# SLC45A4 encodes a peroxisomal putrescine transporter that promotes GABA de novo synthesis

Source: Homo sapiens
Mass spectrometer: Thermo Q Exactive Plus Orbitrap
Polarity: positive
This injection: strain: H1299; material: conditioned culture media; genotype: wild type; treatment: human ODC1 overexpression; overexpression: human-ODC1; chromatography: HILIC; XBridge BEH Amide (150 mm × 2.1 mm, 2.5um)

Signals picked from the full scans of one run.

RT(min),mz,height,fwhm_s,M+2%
3.38,571.933,9.4e6,7,5
3.38,537.879,3.3e6,7,4
3.38,578.906,2.7e6,7,5
3.38,552.911,2.3e6,7,-
3.38,569.937,1.8e6,7,-
3.38,614.939,6.7e5,7,-
3.38,597.913,6.2e5,7,-
3.38,535.884,6.1e5,7,-
3.38,576.911,5.3e5,7,-
3.38,595.934,4.5e5,6,-
3.38,588.959,4.3e5,6,-
3.41,112.051,9.5e5,24,-
3.42,231.063,4.7e5,23,-
3.42,204.052,3.6e5,22,-
3.43,89.035,9.4e5,23,-
3.44,122.081,6.7e5,11,-
3.49,205.097,8.5e5,12,-
3.50,188.071,2.9e5,12,-
3.52,554.906,2.1e7,6,5
3.52,571.933,1.7e7,6,5
3.52,537.879,5.9e6,6,5
3.52,578.906,5.3e6,6,5
3.52,569.937,3.3e6,6,-
3.52,597.913,1.6e6,6,6
3.52,614.939,1.6e6,6,6
3.52,535.884,1.1e6,6,-
3.52,595.934,1.0e6,5,-
3.52,588.959,7.6e5,6,-
3.52,173.079,5.3e5,33,-
3.52,619.882,4.6e5,6,-
3.52,550.914,4.6e5,5,-
3.52,215.126,3.3e5,37,-
3.52,552.911,4.0e6,6,-
3.52,576.911,9.8e5,6,-
3.52,591.938,8.3e5,4,31
3.52,574.912,6.9e5,4,-
3.52,612.942,3.5e5,5,-
3.52,533.885,2.7e5,4,-
3.53,610.932,3.5e5,3,-
3.71,166.086,5.6e6,15,-
3.72,120.081,1.3e6,14,-
3.74,554.906,2.0e7,7,4
3.74,571.933,1.5e7,7,-
3.74,537.879,5.8e6,7,-
3.74,552.911,3.8e6,7,-
3.74,569.937,3.0e6,7,-
3.74,535.884,1.1e6,7,-
3.74,576.911,9.1e5,7,-
3.74,588.959,6.7e5,6,-
3.75,579.908,1.0e6,7,-
3.75,595.933,7.9e5,6,-
3.76,214.988,4.4e5,17,-
3.78,573.936,6.8e5,7,-
3.78,598.915,3.8e5,7,-
3.84,104.993,4.1e5,29,-
3.89,578.906,4.6e6,6,-
3.89,572.935,2.7e6,6,-
3.89,597.912,1.9e6,6,-
3.89,614.939,1.8e6,6,5
3.89,595.932,8.2e5,3,-
3.89,619.882,6.3e5,5,-
3.89,612.942,3.1e5,6,-
3.92,157.974,4.2e5,30,-
3.93,199.001,1.2e7,31,38
3.93,175.001,7.5e5,31,-
3.93,202.994,6.2e5,31,-
3.93,139.988,5.3e5,30,-
3.93,176.997,2.7e5,33,-
3.94,240.028,3.8e5,31,40
4.00,132.102,1.6e7,14,-
4.00,86.097,2.6e6,14,-
4.01,419.275,1.0e6,8,-
4.06,88.051,4.9e6,13,-
4.10,540.890,1.3e6,6,4
4.10,557.917,1.0e6,6,4
4.10,583.896,5.4e5,6,-
4.10,600.923,5.2e5,6,-
4.10,564.890,3.5e5,6,-
4.19,365.136,5.6e5,26,-
4.23,578.906,1.9e6,4,5
4.23,538.880,3.1e5,4,-
4.24,554.906,8.3e6,4,4
4.24,571.932,6.6e6,4,5
4.24,540.890,2.8e6,4,4
4.24,537.879,2.4e6,4,-
4.24,557.917,2.3e6,4,5
4.24,552.911,1.6e6,4,-
4.24,597.912,1.4e6,4,-
4.24,614.938,1.3e6,4,-
4.24,600.923,1.3e6,4,6
4.24,569.937,1.3e6,4,-
4.24,583.896,1.2e6,4,-
4.24,564.890,7.7e5,4,-
4.24,523.862,6.1e5,4,-
4.24,526.875,5.7e5,6,-
4.24,535.883,5.2e5,4,-
4.24,586.907,5.0e5,4,-
4.24,543.901,4.7e5,4,-
4.24,569.881,4.0e5,5,-
4.24,576.911,3.4e5,4,-
4.24,588.959,3.2e5,4,-
4.25,538.895,4.3e5,4,-
4.25,104.107,5.2e7,6,-
4.25,105.111,3.0e6,6,-
4.26,114.103,3.0e5,72,-
4.30,299.110,3.8e5,26,-
4.33,261.110,4.6e5,25,-
4.36,75.056,1.2e6,54,-
4.39,383.204,3.3e6,27,-
4.40,102.067,3.4e5,72,-
4.42,202.084,3.7e5,102,-
4.46,492.317,3.0e5,13,-
4.48,526.875,4.4e5,5,-
4.48,583.896,3.5e5,10,-
4.48,600.923,3.4e5,11,-
4.48,314.181,3.0e5,13,-
4.49,133.105,1.6e6,13,-
4.49,543.901,3.3e5,5,-
4.49,239.128,3.1e5,33,-
4.49,86.097,5.3e6,13,-
4.50,118.123,4.3e5,125,-
4.50,132.102,2.3e7,13,-
4.52,564.890,4.9e5,8,-
4.52,149.060,3.2e5,33,-
4.52,540.890,1.8e6,8,4
4.52,557.917,1.3e6,8,5
4.52,360.181,7.8e5,35,-
4.52,332.149,4.8e5,26,-
4.52,523.863,3.4e5,8,-
4.53,270.155,6.1e5,6,-
4.57,335.106,1.0e7,7,5
4.62,365.136,3.1e5,18,-
4.71,150.059,3.0e6,18,-
4.71,231.084,4.5e5,8,-
4.73,554.906,1.2e7,5,4
4.73,571.933,8.7e6,5,5
4.73,537.879,3.3e6,5,-
4.73,578.906,2.8e6,5,5
4.73,552.911,2.1e6,5,-
4.73,569.937,1.6e6,5,-
4.73,597.912,1.1e6,5,-
4.73,614.939,9.1e5,5,6
4.73,540.891,8.9e5,5,-
4.73,557.917,6.5e5,5,-
4.73,535.884,6.2e5,5,-
4.73,576.911,5.7e5,5,-
4.73,595.934,5.2e5,4,-
4.73,588.959,3.4e5,5,-
4.73,209.102,3.2e5,9,-
4.73,583.896,2.9e5,4,-
4.73,600.923,2.9e5,4,-
4.73,564.890,2.7e5,5,-
4.74,591.938,6.0e5,4,27
4.74,550.914,2.8e5,4,-
4.75,574.912,4.5e5,4,-
4.75,353.117,2.2e6,9,4
4.75,419.275,6.2e5,68,-
4.77,133.032,4.0e5,17,-
4.90,119.090,3.3e5,14,-
4.98,104.107,9.1e6,8,-
5.15,187.058,2.8e5,5,-
5.23,591.938,3.9e5,5,12
5.23,574.912,3.5e5,4,-
5.24,215.126,2.9e5,62,-
5.25,182.081,2.4e6,15,-
5.25,130.159,2.9e5,6,-
5.26,193.002,2.8e5,50,-
5.29,388.254,4.0e5,19,-
5.35,217.105,5.9e5,27,-
5.41,173.079,5.3e5,28,-
5.42,199.001,1.2e7,52,39
5.42,140.002,6.9e5,48,-
5.43,202.994,6.5e5,51,28
5.43,157.974,4.5e5,51,-
5.43,222.005,3.7e5,26,-
5.44,139.988,5.5e5,52,-
5.46,181.029,4.3e6,48,-
5.46,165.051,1.1e6,48,-
5.48,118.087,9.7e6,45,1
5.48,72.082,3.0e5,11,-
5.52,591.938,3.3e5,3,-
5.59,114.103,3.9e5,52,-
5.61,157.134,4.0e6,173,-
5.61,222.055,5.7e5,48,-
5.61,176.997,5.2e5,47,-
5.61,122.081,3.1e6,8,-
5.61,175.001,1.3e6,47,-
5.61,200.023,7.3e5,47,-
5.62,182.032,2.9e5,48,-
5.62,241.050,6.7e5,47,-
5.62,106.087,5.3e5,10,-
5.62,158.137,3.5e5,79,-
5.65,164.113,1.7e6,7,-
5.69,116.071,1.3e7,11,-
5.71,176.140,1.3e6,26,-
5.74,265.112,4.9e6,8,-
5.74,203.223,2.0e6,19,-
5.74,122.072,5.3e5,9,-
5.76,233.079,1.1e6,10,7
5.76,189.053,8.1e5,9,-
